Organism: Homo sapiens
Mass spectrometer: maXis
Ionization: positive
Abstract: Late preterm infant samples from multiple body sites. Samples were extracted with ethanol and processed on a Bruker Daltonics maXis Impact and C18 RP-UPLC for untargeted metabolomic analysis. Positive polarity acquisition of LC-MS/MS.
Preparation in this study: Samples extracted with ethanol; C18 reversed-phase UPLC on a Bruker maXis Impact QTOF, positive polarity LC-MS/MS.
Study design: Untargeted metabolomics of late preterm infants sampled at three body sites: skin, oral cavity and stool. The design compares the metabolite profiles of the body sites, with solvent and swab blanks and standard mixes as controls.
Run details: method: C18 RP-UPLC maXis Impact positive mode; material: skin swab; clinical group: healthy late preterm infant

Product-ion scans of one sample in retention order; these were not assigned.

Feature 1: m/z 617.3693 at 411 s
{89.057, 44} {102.064, 33} {121.060, 41} {124.076, 37} {133.082, 100} {177.107, 39} {247.200, 43} {477.976, 41} {539.990, 84} {557.999, 31}

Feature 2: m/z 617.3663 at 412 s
{89.056, 56} {102.064, 29} {121.061, 45} {124.077, 33} {133.081, 100} {177.107, 50} {247.197, 52} {477.973, 34} {539.988, 79} {557.999, 34}

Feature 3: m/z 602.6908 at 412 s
{89.057, 53} {121.061, 45} {124.076, 26} {133.081, 100} {177.106, 38} {247.198, 44} {291.221, 23} {365.124, 69} {407.191, 28} {451.214, 26}

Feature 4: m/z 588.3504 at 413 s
{89.056, 52} {102.064, 32} {121.061, 61} {124.076, 29} {133.082, 100} {177.107, 44} {247.198, 47} {291.223, 27} {407.191, 27} {451.216, 32}

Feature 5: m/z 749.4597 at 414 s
{89.058, 34} {121.063, 27} {124.079, 27} {133.084, 100} {177.110, 53} {247.203, 54} {291.228, 46} {746.427, 60} {746.932, 49} {747.435, 33}

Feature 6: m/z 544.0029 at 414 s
{89.058, 52} {102.065, 31} {121.063, 91} {124.079, 27} {133.084, 100} {165.089, 28} {177.110, 39} {247.203, 43} {407.199, 28} {451.222, 29}

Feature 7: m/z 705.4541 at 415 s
{89.060, 13} {121.065, 12} {133.087, 34} {177.114, 17} {247.208, 20} {291.235, 17} {365.140, 100} {366.143, 18} {702.419, 24} {702.922, 22}

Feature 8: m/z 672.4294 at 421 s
{89.061, 49} {121.067, 30} {133.088, 100} {144.080, 30} {177.116, 60} {247.210, 77} {291.238, 49} {407.212, 39} {451.238, 52} {495.264, 30}

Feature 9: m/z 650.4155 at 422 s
{89.061, 48} {133.088, 100} {144.080, 43} {177.115, 60} {247.211, 78} {291.239, 57} {337.112, 56} {407.212, 55} {451.237, 53} {495.264, 38}

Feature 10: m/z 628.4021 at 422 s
{89.061, 55} {121.067, 33} {133.088, 100} {144.079, 36} {177.116, 66} {247.210, 79} {291.238, 54} {407.212, 58} {451.238, 60} {495.265, 48}

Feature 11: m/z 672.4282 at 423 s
{89.060, 41} {133.088, 100} {177.115, 40} {247.209, 52} {291.238, 42} {407.213, 32} {451.239, 44} {495.264, 26} {669.398, 31} {669.899, 26}

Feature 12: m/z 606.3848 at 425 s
{89.061, 53} {121.066, 53} {133.087, 100} {144.078, 33} {177.114, 63} {247.209, 73} {291.237, 52} {407.208, 45} {451.236, 67} {495.263, 43}

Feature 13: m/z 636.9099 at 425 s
{89.060, 38} {121.066, 42} {133.087, 100} {144.078, 30} {177.115, 49} {247.210, 57} {291.236, 49} {337.109, 43} {633.425, 32} {634.429, 27}

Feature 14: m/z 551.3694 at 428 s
{89.063, 2} {121.070, 2} {133.091, 3} {177.120, 2} {247.215, 1} {407.217, 1} {548.341, 3} {548.844, 3} {549.348, 2} {551.374, 100}

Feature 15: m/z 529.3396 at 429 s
{89.062, 11} {121.069, 12} {133.091, 16} {247.215, 9} {526.331, 12} {526.662, 11} {526.830, 11} {526.997, 7} {527.333, 11} {529.337, 100}

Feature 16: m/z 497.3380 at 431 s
{89.063, 4} {121.068, 2} {133.090, 5} {177.118, 3} {241.227, 2} {251.089, 3} {494.329, 16} {494.830, 15} {495.311, 7} {497.337, 100}

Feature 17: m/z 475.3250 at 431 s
{89.062, 6} {133.090, 9} {177.118, 3} {251.092, 3} {450.299, 3} {472.314, 27} {472.816, 19} {473.362, 100} {475.324, 96}

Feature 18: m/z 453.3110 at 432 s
{89.064, 8} {133.091, 15} {233.079, 5} {251.089, 6} {277.107, 5} {428.293, 6} {450.300, 45} {450.804, 34} {451.303, 9} {453.310, 100}

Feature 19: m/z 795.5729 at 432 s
{133.091, 1} {177.118, 1} {793.557, 2} {795.573, 100}

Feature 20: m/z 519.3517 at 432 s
{89.063, 4} {133.090, 6} {144.083, 2} {177.118, 2} {516.342, 10} {516.843, 9} {517.391, 76} {519.351, 100}

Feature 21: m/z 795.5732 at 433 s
{133.091, 1} {793.561, 2} {795.573, 100}

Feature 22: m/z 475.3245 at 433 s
{89.063, 3} {133.091, 8} {472.314, 27} {472.815, 16} {473.362, 100} {475.323, 84}

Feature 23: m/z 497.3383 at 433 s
{89.062, 5} {133.091, 5} {144.081, 2} {177.121, 3} {472.321, 1} {494.329, 17} {494.831, 11} {495.325, 9} {495.831, 2} {497.337, 100}

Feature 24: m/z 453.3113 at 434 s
{89.061, 6} {133.090, 10} {207.062, 3} {251.089, 7} {277.106, 5} {428.285, 6} {450.302, 57} {450.803, 38} {451.290, 8} {453.309, 100}

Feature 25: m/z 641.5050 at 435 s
{85.104, 5} {89.062, 25} {117.094, 4} {133.090, 49} {177.119, 18} {221.145, 6} {261.231, 4} {407.219, 3} {639.428, 100} {639.909, 6}

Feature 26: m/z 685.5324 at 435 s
{89.062, 45} {117.095, 8} {133.090, 100} {134.094, 10} {144.081, 9} {177.118, 56} {221.147, 19} {682.435, 8} {683.453, 88} {683.933, 14}

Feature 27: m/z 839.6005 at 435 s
{133.091, 1} {837.580, 3} {839.599, 100}

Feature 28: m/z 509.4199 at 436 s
{71.087, 2} {85.103, 4} {89.062, 14} {99.119, 2} {111.121, 2} {133.090, 20} {177.118, 11} {221.148, 2} {333.197, 2} {507.344, 100}

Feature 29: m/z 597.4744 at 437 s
{85.103, 11} {89.062, 57} {127.152, 8} {133.089, 100} {134.095, 7} {177.118, 45} {221.145, 8} {381.106, 11} {479.179, 8} {595.397, 63}

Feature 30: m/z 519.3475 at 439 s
{133.089, 2} {516.336, 6} {516.838, 5} {517.384, 100} {519.345, 46}

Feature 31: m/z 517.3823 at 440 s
{73.028, 1} {89.061, 2} {124.084, 1} {133.089, 2} {177.117, 1} {514.317, 1} {514.825, 1} {515.326, 1} {515.372, 1} {517.384, 100}

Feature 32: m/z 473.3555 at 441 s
{89.061, 2} {117.094, 1} {133.089, 2} {177.118, 1} {207.058, 1} {251.086, 1} {277.105, 1} {333.200, 1} {450.295, 1} {473.357, 100}

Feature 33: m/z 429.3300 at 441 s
{89.062, 3} {133.091, 1} {207.060, 1} {233.078, 1} {251.090, 1} {277.105, 1} {406.272, 2} {406.771, 1} {427.314, 1} {429.331, 100}

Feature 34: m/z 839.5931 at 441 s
{177.117, 1} {837.579, 1} {839.592, 100}

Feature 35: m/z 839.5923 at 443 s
{133.088, 1} {837.574, 1} {839.592, 100}

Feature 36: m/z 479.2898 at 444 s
{133.090, 8} {137.003, 39} {191.016, 17} {201.000, 11} {219.011, 100} {220.014, 8} {237.022, 8} {275.076, 6} {293.087, 8} {349.149, 6}

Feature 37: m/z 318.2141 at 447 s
{149.064, 38} {150.068, 20} {161.071, 17} {163.032, 22} {183.084, 16} {207.060, 32} {251.087, 40} {277.104, 20} {296.201, 17} {318.215, 100}

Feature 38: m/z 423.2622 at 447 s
{134.988, 12} {152.999, 46} {162.984, 35} {180.995, 100} {181.998, 5} {199.006, 14} {237.059, 5}

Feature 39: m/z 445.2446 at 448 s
{179.073, 6} {259.041, 5} {315.105, 7} {333.117, 4} {389.180, 10} {390.184, 2} {443.346, 100} {445.244, 22}

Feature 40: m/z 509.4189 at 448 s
{85.102, 7} {89.062, 41} {133.089, 53} {177.117, 22} {183.216, 5} {296.201, 100} {296.702, 28} {297.203, 7} {327.209, 7} {441.170, 6}

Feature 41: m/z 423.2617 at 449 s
{134.987, 12} {152.999, 49} {162.983, 36} {180.994, 100} {181.998, 5} {199.006, 15} {237.059, 4}

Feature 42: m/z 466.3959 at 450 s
{85.103, 24} {89.062, 100} {133.089, 98} {152.999, 18} {162.984, 17} {177.118, 27} {180.995, 99} {199.005, 16} {237.059, 20} {252.173, 42}

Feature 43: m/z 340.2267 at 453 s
{105.035, 33} {163.079, 37} {207.058, 16} {233.076, 22} {249.122, 11} {251.086, 33} {277.103, 20} {318.210, 12} {321.134, 13} {340.228, 100}

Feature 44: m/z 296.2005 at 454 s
{161.069, 34} {163.033, 31} {183.082, 33} {189.048, 16} {205.094, 24} {207.060, 44} {233.076, 22} {251.087, 41} {277.103, 34} {296.200, 100}

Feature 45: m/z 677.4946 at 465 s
{337.111, 14} {338.115, 2} {365.143, 31} {366.147, 6} {675.473, 1} {677.495, 100}

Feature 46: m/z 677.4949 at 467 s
{133.088, 1} {243.105, 1} {337.112, 14} {338.117, 3} {365.144, 30} {366.147, 6} {675.473, 2} {677.495, 100}

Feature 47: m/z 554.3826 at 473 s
{232.139, 1} {455.384, 1} {487.330, 1} {551.366, 3} {551.660, 1} {551.875, 3} {552.373, 2} {554.382, 100}

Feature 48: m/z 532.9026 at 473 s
{87.048, 3} {117.094, 11} {137.109, 3} {157.124, 5} {175.135, 4} {530.386, 4} {531.397, 100}

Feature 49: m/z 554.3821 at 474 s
{117.094, 1} {133.088, 1} {389.261, 2} {447.301, 1} {551.373, 6} {551.853, 1} {552.370, 1} {552.871, 1} {554.382, 100}

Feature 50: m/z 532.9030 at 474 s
{87.045, 12} {99.083, 6} {105.036, 5} {117.093, 17} {157.126, 5} {175.136, 5} {325.205, 9} {531.396, 100}

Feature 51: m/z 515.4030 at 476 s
{513.326, 3} {513.362, 4} {515.400, 100}

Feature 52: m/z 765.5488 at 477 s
{177.115, 1} {307.273, 1} {337.110, 5} {449.313, 12} {450.316, 3} {451.278, 8} {452.275, 2} {762.509, 1} {763.491, 1} {765.550, 100}

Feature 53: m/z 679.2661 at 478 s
{337.112, 51} {338.116, 9} {339.120, 3} {365.144, 100} {366.147, 26} {367.150, 2} {677.381, 2} {677.494, 76}

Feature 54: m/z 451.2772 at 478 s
{89.058, 3} {449.312, 100} {451.275, 13}

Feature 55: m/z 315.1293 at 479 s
{105.035, 31} {106.040, 3} {149.063, 100} {150.065, 11} {151.069, 2}

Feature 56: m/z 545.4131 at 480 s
{115.078, 3} {233.082, 1} {313.206, 2} {337.110, 9} {338.117, 2} {369.231, 1} {445.288, 1} {447.297, 2} {543.346, 1} {545.413, 100}

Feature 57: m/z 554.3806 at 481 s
{133.089, 4} {551.359, 7} {551.401, 9} {552.358, 4} {554.380, 100}

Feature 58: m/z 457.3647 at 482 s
{133.105, 3} {175.152, 3} {187.154, 3} {421.355, 25} {422.358, 7} {437.351, 6} {439.366, 7} {440.363, 4} {455.360, 51} {457.358, 100}

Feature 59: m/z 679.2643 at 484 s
{337.112, 51} {338.114, 9} {365.143, 100} {366.145, 24} {367.148, 4} {677.494, 52}

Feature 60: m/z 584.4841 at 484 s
{89.062, 91} {117.094, 43} {133.089, 100} {177.117, 77} {227.137, 38} {267.164, 89} {558.034, 43} {581.291, 37} {581.401, 57}

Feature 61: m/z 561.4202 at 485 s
{99.082, 5} {117.094, 29} {175.137, 27} {233.176, 8} {261.114, 11} {559.390, 100} {559.428, 80}

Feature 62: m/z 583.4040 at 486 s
{133.089, 2} {267.162, 2} {337.114, 1} {483.371, 3} {551.359, 1} {580.401, 1} {580.890, 1} {581.305, 2} {581.394, 2} {583.403, 100}

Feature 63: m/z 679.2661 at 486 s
{337.112, 44} {338.113, 5} {339.118, 2} {365.143, 100} {366.147, 22} {367.149, 4} {677.398, 3} {677.492, 52}

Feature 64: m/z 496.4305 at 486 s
{133.088, 42} {177.117, 23} {261.111, 33} {283.182, 25} {365.201, 63} {439.211, 41} {441.220, 53} {493.339, 100} {494.343, 70} {494.581, 72}

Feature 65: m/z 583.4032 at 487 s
{117.092, 1} {389.260, 1} {447.300, 1} {483.376, 1} {558.018, 1} {580.395, 2} {580.899, 1} {581.304, 1} {581.375, 1} {583.403, 100}

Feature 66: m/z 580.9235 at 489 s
{133.089, 43} {157.098, 30} {175.137, 30} {267.166, 40} {389.276, 30} {483.371, 37} {577.385, 53} {577.896, 100} {579.365, 59} {579.407, 36}

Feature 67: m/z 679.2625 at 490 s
{337.110, 48} {338.115, 12} {339.121, 2} {365.143, 100} {366.145, 22} {367.151, 3} {677.496, 3}

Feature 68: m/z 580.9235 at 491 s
{162.982, 7} {180.994, 35} {216.992, 6} {219.007, 7} {235.006, 33} {237.058, 8} {244.990, 12} {262.999, 100} {264.002, 11} {319.065, 14}

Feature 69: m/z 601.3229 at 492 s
{179.072, 11} {259.039, 12} {315.104, 34} {316.106, 5} {471.184, 10} {499.252, 11} {527.248, 15} {528.251, 4} {545.258, 16} {601.322, 100}

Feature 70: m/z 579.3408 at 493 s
{180.993, 46} {199.005, 8} {219.010, 8} {235.005, 35} {237.057, 9} {244.990, 18} {263.000, 100} {264.004, 11} {319.064, 15} {449.203, 9}

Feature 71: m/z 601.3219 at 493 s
{179.071, 13} {259.039, 15} {315.103, 41} {471.185, 9} {499.252, 11} {501.266, 5} {527.247, 17} {545.258, 18} {546.263, 5} {601.322, 100}

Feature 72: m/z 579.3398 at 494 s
{180.993, 45} {199.004, 9} {216.994, 7} {219.010, 8} {235.005, 34} {237.057, 10} {244.989, 19} {263.000, 100} {264.005, 9} {319.064, 16}

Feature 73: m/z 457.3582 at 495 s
{127.041, 6} {149.065, 6} {169.016, 5} {199.028, 19} {457.358, 100}

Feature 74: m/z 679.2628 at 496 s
{337.111, 50} {338.116, 9} {365.143, 100} {366.145, 21} {393.096, 4} {525.186, 4} {581.252, 15} {582.254, 5} {637.317, 11} {638.325, 5}

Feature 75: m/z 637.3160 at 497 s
{337.029, 19} {337.113, 5} {393.094, 32} {394.093, 5} {525.189, 28} {526.197, 6} {581.253, 100} {582.256, 30} {583.260, 5} {637.317, 31}

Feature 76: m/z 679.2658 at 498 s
{337.110, 39} {338.115, 8} {365.142, 100} {366.146, 21} {393.088, 2} {581.251, 11} {582.254, 4} {637.316, 8} {676.477, 4} {677.497, 4}

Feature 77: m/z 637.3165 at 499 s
{325.204, 16} {337.029, 25} {337.110, 10} {393.095, 41} {469.126, 8} {525.190, 23} {526.196, 9} {581.253, 100} {582.258, 28} {637.318, 33}

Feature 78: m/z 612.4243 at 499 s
{117.091, 2} {175.137, 1} {259.037, 1} {269.144, 2} {275.036, 1} {315.108, 2} {609.424, 2} {609.924, 1} {612.424, 100}

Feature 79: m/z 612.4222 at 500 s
{117.094, 1} {175.136, 1} {180.992, 1} {269.143, 2} {283.268, 2} {315.102, 2} {609.337, 1} {609.408, 2} {609.911, 2} {612.423, 100}

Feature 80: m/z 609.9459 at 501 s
{117.092, 82} {180.995, 67} {209.062, 56} {283.266, 90} {337.113, 55} {389.262, 87} {417.251, 70} {447.302, 87} {505.349, 63} {607.432, 100}

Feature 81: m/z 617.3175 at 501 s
{269.142, 17} {315.102, 24} {393.977, 17} {455.994, 16} {476.002, 28} {477.997, 40} {540.014, 100} {558.027, 47} {613.928, 23} {617.318, 97}

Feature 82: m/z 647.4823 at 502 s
{337.111, 100} {338.116, 12} {645.352, 2} {645.438, 3} {647.480, 74}

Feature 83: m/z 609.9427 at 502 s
{117.091, 52} {175.137, 53} {313.204, 48} {389.259, 60} {417.251, 73} {447.306, 72} {505.342, 61} {606.433, 41} {607.422, 100} {608.418, 43}

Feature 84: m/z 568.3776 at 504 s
{115.075, 5} {171.033, 3} {251.135, 3} {283.270, 6} {545.376, 8} {565.336, 3} {565.386, 4} {565.415, 6} {566.340, 4} {568.379, 100}

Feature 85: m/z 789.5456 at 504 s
{309.282, 2} {310.289, 1} {337.111, 1} {365.142, 1} {445.240, 2} {475.335, 1} {551.322, 1} {786.484, 1} {787.559, 1} {789.546, 100}

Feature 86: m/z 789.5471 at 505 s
{309.284, 4} {337.111, 2} {445.238, 3} {475.317, 2} {551.320, 1} {787.458, 2} {787.493, 2} {787.545, 3} {789.547, 100}

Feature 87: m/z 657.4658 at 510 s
{339.118, 2} {611.407, 2} {611.938, 2} {655.420, 2} {655.452, 2} {657.464, 100}

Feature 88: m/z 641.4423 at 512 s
{117.091, 1} {175.139, 1} {325.205, 3} {337.113, 2} {563.394, 1} {638.434, 1} {639.388, 3} {639.451, 1} {639.898, 1} {641.445, 100}

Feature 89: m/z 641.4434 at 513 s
{117.094, 1} {175.132, 1} {325.199, 2} {337.107, 1} {505.340, 1} {563.382, 1} {638.938, 1} {639.392, 2} {639.882, 1} {641.444, 100}

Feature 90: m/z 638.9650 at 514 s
{175.137, 75} {233.177, 47} {309.286, 100} {310.290, 49} {325.204, 89} {331.213, 30} {337.108, 67} {447.298, 70} {505.357, 32} {637.385, 31}

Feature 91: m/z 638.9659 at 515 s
{117.092, 63} {175.135, 57} {309.286, 66} {310.292, 49} {325.206, 100} {337.115, 64} {389.258, 56} {447.301, 57} {563.393, 57} {621.428, 41}

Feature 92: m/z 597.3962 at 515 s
{87.045, 3} {115.077, 5} {175.138, 3} {329.196, 3} {387.243, 5} {574.395, 9} {574.894, 3} {575.398, 2} {595.362, 4} {597.398, 100}

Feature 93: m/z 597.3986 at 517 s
{115.074, 3} {259.114, 2} {574.394, 9} {574.902, 3} {575.407, 2} {595.375, 5} {597.399, 100}

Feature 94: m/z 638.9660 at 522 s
{115.076, 79} {117.093, 46} {157.123, 37} {199.137, 37} {325.204, 100} {337.113, 55} {389.251, 37} {505.342, 31} {635.444, 33} {637.414, 47}

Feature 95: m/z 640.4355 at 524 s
{115.079, 2} {325.203, 5} {326.202, 1} {337.107, 4} {637.405, 2} {640.434, 100}

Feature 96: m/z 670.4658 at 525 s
{117.092, 1} {175.135, 1} {186.129, 1} {325.208, 1} {365.142, 1} {447.299, 1} {563.391, 1} {667.418, 1} {667.526, 1} {670.465, 100}

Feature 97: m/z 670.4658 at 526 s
{117.093, 2} {175.137, 1} {186.126, 1} {365.145, 1} {389.256, 1} {621.428, 1} {667.409, 1} {667.451, 1} {668.412, 1} {670.466, 100}

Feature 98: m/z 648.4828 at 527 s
{87.045, 3} {99.081, 4} {108.088, 5} {115.074, 3} {117.092, 12} {137.111, 3} {157.125, 4} {175.136, 6} {337.110, 100} {338.115, 14}

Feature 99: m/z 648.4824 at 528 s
{87.045, 7} {99.082, 5} {108.087, 7} {115.076, 5} {117.092, 12} {157.125, 6} {175.136, 11} {233.180, 4} {337.111, 100} {338.114, 15}

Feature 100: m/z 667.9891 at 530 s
{115.076, 52} {117.093, 89} {175.137, 65} {389.261, 100} {447.299, 95} {505.343, 70} {563.389, 51} {621.426, 64} {664.464, 71} {665.465, 52}
